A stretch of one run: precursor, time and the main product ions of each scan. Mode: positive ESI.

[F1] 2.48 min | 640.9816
Product m/z	170.9690	227.0541	268.9878	296.9326	322.3774	333.0858	352.1409	371.8677	383.0275	414.9343	455.0037	459.1722	498.0241	498.8452	519.0073	528.0189	528.8548	540.0088	542.4744	544.7126	562.0190	582.0183	602.0200	604.0140	621.9962
Int.	0.32	0.49	0.44	0.81	0.40	0.89	0.30	0.49	0.28	0.32	0.44	0.28	0.51	0.44	0.30	0.51	0.40	0.70	0.46	0.35	0.65	0.91	1.00	0.35	0.70

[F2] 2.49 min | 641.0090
Product m/z	128.9956	186.9593	229.9145	246.0096	246.9595	247.8916	254.9254	267.9405	285.9533	289.9959	290.9457	298.9862	338.9667	343.2074	406.0028	413.9712	445.9432	474.8096	510.9116	514.9247	552.4952	576.9066	582.0191	602.0220	603.0472	622.0413	623.0078	641.0085
Int.	0.24	0.13	0.18	0.13	0.16	0.20	0.16	0.12	0.11	0.12	0.14	0.14	0.19	0.12	0.18	0.15	0.11	0.11	0.10	0.22	0.18	0.16	0.21	0.68	0.13	0.29	0.11	1.00

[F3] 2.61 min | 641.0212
Product m/z	105.9833	185.0532	186.9707	258.1146	267.9449	268.0099	268.9358	269.9883	274.9409	277.9912	296.0566	313.9407	356.9611	368.0100	407.9267	456.9936	496.8968	497.9827	521.3524	524.8797	530.9821	533.4350	534.4924	536.7731	541.8817	560.0765	562.0014	572.4755	582.0266	584.9954	586.0633	596.0878	602.0256	603.0326	622.0261	630.9843
Int.	0.11	0.10	0.13	0.15	0.12	0.11	0.14	0.14	0.11	0.16	0.12	0.13	0.12	0.15	0.20	0.10	0.10	0.10	0.15	0.15	0.13	0.18	0.10	0.14	0.13	0.15	0.21	0.11	0.13	0.10	0.13	0.10	1.00	0.10	0.18	0.14

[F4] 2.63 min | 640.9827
Product m/z	183.0139	194.9688	248.0598	274.9341	276.9688	292.8878	298.9462	304.0900	306.9351	316.9405	320.9150	329.3560	365.0110	373.8088	395.3875	409.8684	420.4838	424.0514	436.9016	480.3221	508.8344	521.7206	537.2035	537.7631	538.5132	567.8622	570.9509	580.3981	582.0103	591.1210	602.0170	603.0189	614.0515	620.5624	627.0157	634.7843
Int.	0.14	0.12	0.09	0.15	0.19	0.11	0.12	0.16	0.21	0.12	0.10	0.11	0.15	0.13	0.11	0.28	0.17	0.10	0.14	0.12	0.10	0.14	0.15	0.13	0.11	0.10	0.13	0.14	0.24	0.16	1.00	0.23	0.12	0.17	0.10	0.13

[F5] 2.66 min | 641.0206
Product m/z	225.9971	243.9394	245.9181	257.0688	276.9084	305.9834	327.8749	332.9981	354.9610	355.0002	374.9703	401.7599	406.1097	407.2610	430.8874	455.9820	457.9865	462.8545	479.9920	480.5469	518.0105	520.0443	526.9828	534.9623	535.8549	541.9444	542.0517	562.0052	562.9987	582.0043	582.0421	593.5760	595.4305	602.0247	604.0328	622.0336
Int.	0.22	0.40	0.47	0.24	0.38	0.33	0.22	0.49	0.23	0.28	0.26	0.26	0.23	0.34	0.24	0.50	0.35	0.24	0.24	0.33	0.30	0.22	0.28	0.27	0.41	0.27	0.33	0.35	0.33	0.26	0.58	0.30	0.23	1.00	0.22	0.53

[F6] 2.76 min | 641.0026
Product m/z	117.9989	163.0086	183.0139	208.9183	221.0456	274.9334	285.9456	289.9617	290.9253	297.0300	300.9897	301.0931	328.0157	332.6631	340.9613	362.9832	444.7685	450.9677	453.9690	459.0008	469.2294	490.9648	500.3157	516.4735	540.0060	545.9781	558.9118	576.6955	579.9844	580.8070	582.0061	585.2448	602.0177	603.0255	622.0296	641.0012
Int.	0.09	0.08	0.14	0.08	0.12	0.10	0.15	0.12	0.10	0.10	0.09	0.14	0.12	0.09	0.08	0.07	0.07	0.07	0.07	0.08	0.07	0.09	0.06	0.08	0.10	0.07	0.06	0.06	0.08	0.07	0.10	0.07	0.31	0.18	0.11	1.00

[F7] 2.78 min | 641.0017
Product m/z	86.0932	247.9192	254.9069	254.9302	277.2250	282.0704	292.9843	322.0426	349.0055	446.7816	446.9207	452.8720	486.1042	488.9323	501.9795	503.8745	503.9325	520.0521	522.0211	522.1479	523.4902	529.3657	539.9953	541.5687	546.5222	559.0598	563.0239	575.5413	602.0225	602.9351	604.4759	622.0309	627.3469	634.2337	638.0928	641.0056
Int.	0.06	0.06	0.07	0.07	0.07	0.05	0.07	0.07	0.08	0.09	0.07	0.05	0.07	0.07	0.08	0.05	0.06	0.07	0.06	0.07	0.10	0.06	0.08	0.05	0.05	0.07	0.05	0.09	0.42	0.08	0.08	0.10	0.07	0.05	0.07	1.00

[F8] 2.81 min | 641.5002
Product m/z	125.9916	173.0136	204.9757	228.9007	250.9702	274.9288	285.9519	288.9345	310.9416	311.2047	316.8687	329.0246	376.9492	398.9709	455.9810	458.9278	468.8243	475.8329	489.8778	513.0071	515.6071	528.7866	538.0303	544.9236	567.3367	571.5262	574.9272	582.0130	594.4780	601.3065	602.0090	602.0791	621.9761	622.0261	638.2881	641.5098
Int.	0.28	0.26	0.29	0.30	0.36	0.22	0.24	0.24	0.33	0.28	0.31	0.22	0.22	0.27	0.23	0.23	0.41	0.23	0.27	0.23	0.28	0.34	0.31	0.27	0.24	0.34	0.30	0.45	0.33	0.44	0.60	0.28	0.23	0.34	0.27	1.00

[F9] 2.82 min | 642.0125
Product m/z	158.9411	167.0293	194.9711	206.0393	214.9916	245.9425	246.9225	258.9483	262.8915	264.9348	278.8622	291.9938	308.1999	342.9734	380.8888	447.9349	459.9873	460.7912	521.9507	539.9977	542.0129	562.0157	571.8052	582.0255	594.5281	597.1641	597.9641	598.9683	602.0331	603.0842	635.3180	637.9810	642.0044
Int.	0.16	0.15	0.18	0.17	0.15	0.22	0.15	0.15	0.19	0.17	0.19	0.24	0.17	0.15	0.15	0.13	0.13	0.13	0.18	0.22	0.19	0.33	0.15	0.18	0.19	0.18	0.21	0.18	1.00	0.12	0.16	0.29	0.19

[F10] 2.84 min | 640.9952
Product m/z	168.0677	195.0173	239.9425	288.0107	295.9997	309.9542	313.9641	331.9500	333.9326	353.9603	377.9965	382.7314	393.9531	404.8974	422.9932	468.8593	489.4706	506.7516	517.0123	517.9087	518.7729	520.7963	521.0034	525.5279	527.0526	539.9943	540.0251	540.9955	546.4693	551.9494	589.0070	601.0243	602.0275	612.1826	617.9536	640.9980
Int.	0.19	0.19	0.16	0.13	0.19	0.15	0.17	0.13	0.13	0.16	0.18	0.13	0.19	0.14	0.18	0.18	0.16	0.16	0.13	0.19	0.13	0.19	0.14	0.17	0.15	0.15	0.14	0.25	0.21	0.14	0.13	0.13	0.88	0.17	0.13	1.00

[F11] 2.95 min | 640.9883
Product m/z	183.9690	202.9592	212.9403	245.9387	268.9450	269.0735	280.1701	325.2733	334.8210	335.9603	352.4012	377.0371	415.9521	443.0604	451.1542	469.9336	477.7705	500.8045	501.8521	507.4597	513.9623	531.5399	538.0231	538.9923	540.0120	541.9975	545.8364	564.9344	582.0220	593.9645	594.0347	602.0384	603.0771	622.0505	622.3402	630.9782
Int.	0.34	0.37	0.31	0.25	0.39	0.25	0.49	0.23	0.37	0.25	0.32	0.25	0.24	0.23	0.23	0.30	0.36	0.23	0.31	0.34	0.30	0.23	0.24	0.25	0.25	0.25	0.38	0.23	0.55	0.28	0.28	1.00	0.25	0.25	0.32	0.43

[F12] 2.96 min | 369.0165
Product m/z	129.9398	138.9829	153.0478	183.0062	191.9639	195.0046	212.9266	216.8790	247.9303	248.9802	260.9569	264.9422	265.9424	288.9928	297.9675	306.8710	308.8213	309.2488	314.9457	319.0017	325.0414	329.6604	340.0002	348.4166	348.7368	349.0015	350.2324	351.8001	354.9641	358.0150	367.1368	369.0212
Int.	0.37	0.58	0.37	0.36	0.36	0.37	0.47	0.44	0.59	0.41	0.46	0.37	0.42	0.54	0.34	0.37	0.46	0.34	0.31	0.56	0.42	0.37	0.49	0.37	0.41	1.00	0.34	0.32	0.41	0.41	0.37	0.58

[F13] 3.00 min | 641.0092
Product m/z	165.9990	233.0722	238.0516	264.9065	273.0239	276.9255	288.9989	289.9633	307.9977	313.0177	328.6587	328.9279	393.9747	422.7364	437.9923	455.9816	483.1916	486.1017	489.9460	490.8968	494.0570	495.5979	501.9864	512.0565	512.4664	516.0128	516.2983	518.0068	542.0065	561.5074	574.3380	602.0236	615.9808	617.1447	637.9610	641.0039
Int.	0.10	0.10	0.11	0.16	0.12	0.09	0.12	0.12	0.16	0.11	0.19	0.11	0.09	0.11	0.17	0.10	0.10	0.12	0.13	0.11	0.11	0.10	0.12	0.11	0.12	0.14	0.18	0.11	0.10	0.16	0.16	0.37	0.12	0.13	0.10	1.00

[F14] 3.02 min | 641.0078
Product m/z	131.9573	191.0775	196.9531	232.9137	246.9221	252.9293	258.0442	275.1857	276.9080	304.9381	314.9574	331.9611	342.8980	348.6662	360.9790	406.4445	439.8901	447.0029	454.0123	457.9882	469.9779	481.0033	495.9416	501.9825	524.4138	540.0095	554.8511	582.0901	586.9728	601.9924	602.0953	612.9705	622.0276	637.9688	639.0027	641.0002
Int.	0.08	0.09	0.11	0.08	0.08	0.11	0.11	0.09	0.11	0.14	0.08	0.09	0.12	0.12	0.11	0.08	0.11	0.08	0.10	0.13	0.08	0.09	0.10	0.10	0.09	0.18	0.08	0.10	0.11	0.11	0.11	0.11	0.24	0.11	0.11	1.00

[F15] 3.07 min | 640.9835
Product m/z	192.0064	209.0039	217.9545	225.9303	270.9969	273.0255	286.9892	289.9494	294.1418	298.0044	314.9338	402.9597	410.7095	469.9448	477.1039	477.9868	493.8441	496.8671	497.9873	506.4695	535.9447	543.6447	555.9131	582.0102	582.0914	602.0281	603.0430	610.0104	622.0309	635.9805
Int.	0.19	0.24	0.19	0.28	0.26	0.19	0.24	0.21	0.34	0.26	0.28	0.26	0.27	0.20	0.27	0.27	0.18	0.21	0.24	0.37	0.19	0.24	0.19	0.20	0.24	1.00	0.27	0.28	0.31	0.20

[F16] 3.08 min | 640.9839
Product m/z	139.0039	227.9280	272.9429	284.8610	302.0184	320.0028	333.9478	351.9734	352.0226	352.9288	372.0473	394.9620	407.0561	415.8821	454.2908	487.8945	504.9310	505.6999	518.0170	522.3182	541.9989	553.0782	555.1366	558.0439	563.0210	573.0634	582.0074	583.0232	594.9702	599.8865	601.8692	602.0197	604.0104	622.0209	637.9788	640.9925
Int.	0.11	0.10	0.08	0.09	0.16	0.12	0.12	0.11	0.08	0.10	0.11	0.11	0.09	0.10	0.20	0.10	0.08	0.08	0.08	0.12	0.09	0.09	0.13	0.10	0.11	0.10	0.21	0.12	0.09	0.16	0.09	0.62	0.09	0.22	0.09	1.00

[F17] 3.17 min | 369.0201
Product m/z	138.9885	163.1123	206.8773	209.9578	212.9063	228.9821	229.9197	234.9259	234.9903	246.9394	247.9277	285.9465	298.7087	311.0090	311.9672	313.0430	319.7357	326.9959	327.9001	336.3935	338.7501	339.0000	340.0093	347.7548	348.0155	348.9994	350.9988	352.9636	357.3489	358.0058	358.9632	360.0012	367.1970	367.2422
Int.	0.61	0.43	0.43	0.67	0.53	0.39	0.80	0.73	0.53	0.65	0.37	0.43	0.67	0.57	0.49	0.45	0.41	0.45	0.51	0.55	0.49	0.92	0.71	0.41	1.00	0.94	0.69	0.51	0.41	0.69	0.39	0.39	0.45	0.53

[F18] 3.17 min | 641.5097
Product m/z	166.0899	167.9415	209.9393	217.0665	225.9438	233.0070	234.0546	245.9254	251.0950	290.9570	311.9531	317.8975	318.9514	337.0984	410.1933	434.3320	446.9045	455.9782	468.0759	469.9006	475.9763	483.0907	497.5246	500.0251	528.9483	533.2148	540.0085	542.0151	553.9479	556.5105	581.0991	602.0107	602.0524	617.0540	631.0109	641.5069
Int.	0.39	0.31	0.27	0.34	0.41	0.39	0.39	0.30	0.30	0.32	0.28	0.26	0.27	0.28	0.30	0.27	0.30	0.27	0.31	0.30	0.30	0.27	0.34	0.46	0.32	0.24	0.28	0.34	0.39	0.34	0.27	1.00	0.38	0.46	0.31	0.85

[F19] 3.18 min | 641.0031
Product m/z	181.9905	239.1507	242.9273	257.0002	304.9934	309.0121	316.9410	345.3105	361.0502	364.2874	371.9736	391.9622	397.7105	402.8988	424.8745	436.9448	477.9835	488.8303	502.0044	538.2001	541.9611	557.7424	559.9544	563.0076	565.0046	575.0481	582.0122	598.7691	599.9888	602.0067	602.0668	615.9584	622.0485	626.1837	637.9684	641.0013
Int.	0.06	0.12	0.08	0.08	0.12	0.07	0.07	0.07	0.06	0.11	0.07	0.06	0.06	0.06	0.09	0.06	0.08	0.06	0.09	0.09	0.06	0.07	0.09	0.06	0.07	0.10	0.11	0.08	0.06	0.30	0.13	0.07	0.10	0.09	0.13	1.00

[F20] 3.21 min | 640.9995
Product m/z	213.9162	215.9192	227.9845	244.9303	246.9299	258.9418	265.9760	268.9134	283.0639	290.9301	296.9160	300.9329	331.0433	332.6744	405.0058	411.8289	412.0728	422.0099	450.8524	459.9845	489.5472	490.5691	518.0070	520.7226	522.0164	540.0049	542.0094	545.3116	550.0383	595.4980	602.0321	602.9492	603.0056	621.9780	622.0239	641.0015
Int.	0.06	0.08	0.06	0.09	0.10	0.09	0.06	0.08	0.07	0.10	0.06	0.08	0.07	0.07	0.09	0.09	0.07	0.12	0.07	0.06	0.13	0.07	0.08	0.07	0.06	0.18	0.06	0.07	0.08	0.08	0.31	0.05	0.06	0.07	0.12	1.00

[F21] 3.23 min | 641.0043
Product m/z	133.0485	183.0137	190.0582	239.9952	246.9220	248.9813	269.0385	276.9576	288.0165	288.7025	289.9374	309.9508	329.0652	371.0766	372.0000	386.9771	397.0444	414.9536	432.0663	437.9577	438.8373	441.0230	443.1252	475.9084	478.0012	518.8370	540.0042	562.0133	572.0988	597.7695	601.2469	602.0220	615.8246	617.9609	637.9943	641.0029
Int.	0.12	0.15	0.11	0.10	0.11	0.15	0.11	0.10	0.12	0.11	0.11	0.17	0.11	0.09	0.11	0.10	0.09	0.09	0.09	0.14	0.10	0.12	0.12	0.13	0.10	0.09	0.18	0.17	0.10	0.11	0.11	0.71	0.14	0.10	0.14	1.00

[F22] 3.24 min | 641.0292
Product m/z	180.0280	188.9043	195.9852	212.9873	232.9981	241.9144	244.9320	247.9315	254.9289	286.1029	288.9510	311.9492	324.2492	340.9671	355.3622	368.9675	373.9549	378.8738	416.9602	434.8130	467.9309	504.4231	520.7368	529.4570	531.4363	534.0056	540.0121	545.5057	562.0174	578.1456	597.9642	601.9637	602.0251	603.0412	621.9968	622.0339
Int.	0.29	0.29	0.50	0.51	0.36	0.34	0.36	0.30	0.41	0.29	0.30	0.33	0.40	0.73	0.33	0.29	0.30	0.30	0.30	0.43	0.29	0.30	0.41	0.36	0.43	0.30	0.36	0.31	0.31	0.33	0.43	0.40	1.00	0.40	0.29	0.44

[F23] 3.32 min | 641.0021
Product m/z	143.9902	183.9544	245.9361	247.9408	310.0120	320.0280	331.2245	331.9998	334.9407	340.9682	342.8535	397.8997	435.9081	451.7610	457.9126	477.9913	488.4750	497.8548	499.8181	509.9210	518.0049	521.9804	540.0183	542.8586	543.3956	562.0752	569.8743	577.9544	580.9441	597.5280	601.6122	602.0229	603.0292	622.0253	639.3617	641.0060
Int.	0.08	0.10	0.07	0.08	0.07	0.15	0.10	0.10	0.11	0.07	0.08	0.08	0.10	0.09	0.07	0.09	0.12	0.08	0.07	0.09	0.07	0.12	0.08	0.12	0.10	0.09	0.10	0.09	0.08	0.13	0.16	0.49	0.07	0.28	0.10	1.00

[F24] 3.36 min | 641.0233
Product m/z	163.0136	202.9772	246.9245	251.9230	279.0140	318.0411	331.9518	334.9559	341.0190	346.9235	351.9902	373.8444	391.8723	395.0053	398.9547	414.8012	434.8444	435.9064	455.9941	488.0209	518.0253	528.4670	528.5218	529.0457	542.0010	561.0841	568.7252	580.7549	581.6636	582.0090	582.9890	596.0040	602.0313	603.0467	614.9172	622.0349
Int.	0.74	0.47	0.85	0.47	0.59	0.97	0.65	0.50	0.97	0.85	0.56	0.88	0.65	0.82	0.47	0.59	0.62	0.53	0.85	0.47	0.47	0.68	0.71	0.62	0.62	0.85	0.53	0.56	0.62	0.88	0.59	0.47	0.82	0.50	0.68	1.00

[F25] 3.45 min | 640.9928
Product m/z	101.0678	136.0742	207.9517	228.9853	251.0210	251.9759	283.0841	286.9874	287.9493	314.9714	341.0594	391.9668	395.9431	399.8805	426.2949	435.9704	453.3723	454.7863	458.9699	505.5267	522.0013	526.9645	535.9222	537.9850	542.9254	559.9609	568.9305	571.0149	598.9485	602.0192	603.0046	604.1353	618.9897	622.0016	638.3738	640.9936
Int.	0.15	0.17	0.16	0.11	0.19	0.22	0.17	0.17	0.14	0.13	0.15	0.13	0.12	0.13	0.15	0.17	0.15	0.11	0.30	0.21	0.11	0.15	0.15	0.15	0.11	0.11	0.12	0.12	0.21	0.37	0.21	0.13	0.12	0.19	0.15	1.00

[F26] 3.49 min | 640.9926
Product m/z	133.9861	224.9493	228.9135	229.9209	288.9313	290.9337	311.2002	320.8856	337.0912	351.9684	356.9512	366.0946	373.9571	386.8844	392.9704	427.9575	450.0089	454.8094	455.9907	472.5700	489.9346	499.3150	503.2398	509.9279	517.9904	518.9922	544.5302	582.0232	598.9242	602.0236	602.0944	603.0153	622.0223	623.0240	623.3255	625.9393
Int.	0.32	0.20	0.24	0.36	0.19	0.22	0.19	0.24	0.24	0.21	0.33	0.26	0.20	0.19	0.36	0.24	0.22	0.26	0.34	0.25	0.21	0.26	0.21	0.25	0.27	0.21	0.22	0.21	0.20	1.00	0.20	0.25	0.25	0.21	0.33	0.33

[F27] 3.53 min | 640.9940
Product m/z	166.9568	180.9955	185.0199	185.0402	274.9300	287.9518	297.9976	307.7502	311.9391	333.9622	349.9397	358.7940	381.1427	393.9750	408.1053	408.9257	410.8867	415.9781	416.9901	420.0560	447.9425	451.2154	455.9698	466.4484	475.9862	490.1764	525.0250	528.9951	531.0177	565.9962	574.0419	600.4124	602.0245	635.5616	637.9308	637.9765
Int.	0.12	0.11	0.15	0.13	0.15	0.13	0.19	0.18	0.11	0.19	0.18	0.13	0.23	0.12	0.13	0.18	0.12	0.17	0.17	0.12	0.13	0.21	0.13	0.15	0.13	0.21	0.15	0.13	0.16	0.15	0.15	0.15	1.00	0.13	0.28	0.21

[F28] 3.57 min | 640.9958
Product m/z	200.9840	207.9896	210.9884	247.9362	249.9514	312.9471	312.9893	348.7745	373.9590	415.9774	455.9907	461.3435	470.9802	502.0047	513.6211	518.8040	521.0391	530.9837	540.0005	541.0248	557.0058	561.1817	577.8966	582.0388	591.7862	594.9483	600.3699	602.0268	603.0086	637.9379	641.0039
Int.	0.09	0.07	0.09	0.08	0.10	0.08	0.08	0.07	0.06	0.10	0.06	0.06	0.08	0.07	0.08	0.08	0.06	0.06	0.19	0.08	0.06	0.06	0.07	0.06	0.06	0.07	0.06	0.12	0.06	0.09	1.00

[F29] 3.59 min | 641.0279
Product m/z	206.9839	222.9582	254.9290	268.9024	271.9065	274.9077	291.9352	327.0536	331.9538	333.9507	351.0510	356.9048	361.0659	363.9441	375.4491	411.0439	415.9752	427.9892	437.9887	448.9817	453.9047	456.8812	477.9858	499.9900	500.7535	540.9770	550.9423	551.3722	555.8397	560.8699	584.4592	599.1223	602.0256	605.0215	622.0417	637.9941
Int.	0.30	0.14	0.22	0.16	0.21	0.20	0.31	0.15	0.14	0.19	0.14	0.19	0.36	0.14	0.24	0.19	0.15	0.17	0.15	0.19	0.14	0.19	0.14	0.16	0.16	0.14	0.20	0.28	0.25	0.19	0.19	0.14	1.00	0.18	0.32	0.15

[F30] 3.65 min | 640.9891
Product m/z	183.0706	234.9355	268.9449	268.9876	274.8176	309.9557	333.9655	336.9372	351.8487	367.1543	370.9881	380.9017	409.0013	413.9999	426.9350	453.0393	455.9842	457.2374	475.9974	501.9847	511.0565	527.9263	541.0105	542.0054	560.9178	563.5082	580.6890	582.0251	598.9410	602.0226	602.9389	622.0249	637.9788	638.9725
Int.	0.25	0.28	0.37	0.37	0.30	0.24	0.37	0.28	0.28	0.25	0.23	0.30	0.27	0.38	0.25	0.24	0.23	0.42	0.30	0.23	0.46	0.27	0.27	0.24	0.32	0.23	0.23	0.38	0.37	1.00	0.28	0.31	0.28	0.34

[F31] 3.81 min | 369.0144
Product m/z	120.9966	147.0405	151.0579	171.0287	175.8963	182.9128	192.9784	195.0229	222.0303	247.9386	251.9264	267.1436	269.9405	292.9654	297.9963	302.9446	303.1705	327.0105	333.0904	338.0704	340.0289	345.0950	347.0138	348.1769	349.0010	349.2539	358.0070	360.0131	367.3008
Int.	0.37	0.30	0.48	0.30	0.39	0.30	0.34	0.31	0.34	0.33	0.31	0.36	0.39	0.30	0.37	0.33	0.66	0.36	0.42	0.43	0.60	0.33	0.33	0.42	1.00	0.33	0.40	0.45	0.52

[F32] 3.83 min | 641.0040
Product m/z	162.9182	176.9617	191.0692	226.1257	246.9181	288.0493	293.8991	309.0291	310.9885	316.9211	331.9639	349.4239	349.9126	349.9566	353.0367	354.0321	393.0335	422.8773	434.7841	441.8301	453.0336	455.9717	494.9900	500.9250	518.9999	525.4260	529.9015	599.9595	602.0084	617.9796	618.9391	641.0014
Int.	0.24	0.32	0.32	0.31	0.38	0.29	0.33	0.25	0.32	0.32	0.31	0.31	0.25	0.29	0.31	0.22	0.32	0.31	0.31	0.39	0.39	0.28	0.25	0.42	0.31	0.28	0.31	0.29	0.58	0.31	0.31	1.00

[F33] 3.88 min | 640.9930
Product m/z	206.9735	234.9992	258.0020	266.0762	282.0085	287.9478	299.0133	305.0413	321.9930	349.0122	353.9524	368.8336	379.3320	412.8433	412.8842	414.1558	416.7769	427.0750	434.9850	484.8738	514.0203	520.0051	521.9757	522.9111	533.0781	538.8077	542.0016	562.9923	572.9012	582.0302	593.9559	597.0952	602.0221	619.0622	619.4280	639.2200
Int.	0.46	0.40	0.34	0.46	0.46	0.44	0.36	0.44	0.64	0.34	0.38	0.40	0.52	0.52	0.36	0.40	0.44	0.48	0.34	0.64	0.58	0.58	0.66	0.56	0.52	0.40	0.34	0.38	0.44	0.78	0.44	0.50	1.00	0.36	0.44	0.36

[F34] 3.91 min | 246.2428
Product m/z	99.9862	106.0848	124.0925	169.0980	176.0852	203.0181	228.2319	235.0148	235.0639	246.2448
Int.	0.06	0.05	0.09	0.05	0.05	0.05	0.08	0.04	0.09	1.00

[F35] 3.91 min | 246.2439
Product m/z	129.0487	200.8960	215.9976	221.0331	224.0123	228.2310	233.9836	246.2448
Int.	0.06	0.06	0.07	0.05	0.14	0.05	0.09	1.00

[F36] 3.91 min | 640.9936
Product m/z	151.0083	234.9715	237.0978	248.9413	250.9174	252.9294	297.0480	311.8044	329.0439	339.8560	359.9089	361.8950	365.0195	404.9946	427.0424	455.9832	463.3873	469.8331	478.9940	499.1645	499.9883	510.1178	544.7546	579.9141	594.9380	600.3655	602.0176	604.0176	607.0264	617.9772	621.9268	632.9546	640.9999
Int.	0.50	0.46	0.25	0.26	0.24	0.25	0.31	0.40	0.28	0.40	0.40	0.31	0.32	0.32	0.24	0.25	0.40	0.32	0.40	0.47	0.32	0.43	0.25	0.24	0.28	0.32	0.91	0.25	0.24	0.29	0.34	0.44	1.00

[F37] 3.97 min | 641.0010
Product m/z	146.9956	149.0062	160.0213	165.0298	190.9618	211.0086	215.9200	246.9231	252.9293	273.9709	282.0248	282.8821	328.1100	346.9128	352.0327	352.7912	400.8439	422.9832	455.9857	472.2342	475.9907	486.9059	495.0383	499.0150	511.7125	523.9954	525.9481	563.0004	567.0408	596.0386	596.9720	602.0234	606.1646	615.0644	638.3839	640.9987
Int.	0.15	0.14	0.20	0.13	0.17	0.15	0.23	0.13	0.17	0.17	0.11	0.11	0.14	0.18	0.15	0.15	0.12	0.10	0.12	0.10	0.12	0.14	0.14	0.17	0.10	0.11	0.12	0.11	0.16	0.11	0.13	0.41	0.21	0.12	0.14	1.00

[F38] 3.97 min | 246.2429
Product m/z	95.0185	102.0906	159.0090	225.1194	227.8427	228.0276	246.2439
Int.	0.13	0.05	0.08	0.07	0.05	0.08	1.00

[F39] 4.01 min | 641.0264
Product m/z	128.0879	149.0117	224.0300	231.9928	267.9386	342.0123	382.9926	397.9694	451.0143	458.9051	473.0206	476.8068	501.2508	502.5951	510.0309	518.0042	518.5552	524.8683	530.8629	536.4337	536.8289	542.9548	551.9779	561.4306	563.0066	573.0516	577.9288	577.9764	578.5329	579.0053	581.0192	592.8589	602.0243	604.6569	610.9332	622.0244
Int.	0.44	0.29	0.26	0.46	0.46	0.34	0.33	0.29	0.31	0.38	0.31	0.31	0.54	0.38	0.26	0.33	0.31	0.29	0.61	0.43	0.33	0.41	0.41	0.46	0.33	0.33	0.56	0.39	0.36	0.26	0.38	0.41	1.00	0.29	0.36	0.36

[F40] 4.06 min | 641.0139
Product m/z	131.1076	161.9336	208.9714	236.9305	281.1208	285.0727	288.9708	293.8439	312.0231	313.9535	315.0259	331.1809	374.8522	384.8787	409.0831	413.9332	450.8932	457.9666	478.9745	485.0663	515.9332	537.9630	539.9312	540.2565	552.2802	556.9709	583.0247	593.4604	595.3285	602.0185	605.1199	617.0684	638.9818	641.0091
Int.	0.18	0.15	0.14	0.10	0.17	0.13	0.20	0.14	0.18	0.15	0.16	0.14	0.10	0.13	0.13	0.18	0.11	0.13	0.12	0.16	0.12	0.12	0.18	0.11	0.13	0.10	0.11	0.11	0.19	0.40	0.16	0.14	0.11	1.00

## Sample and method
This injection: a blank or control run
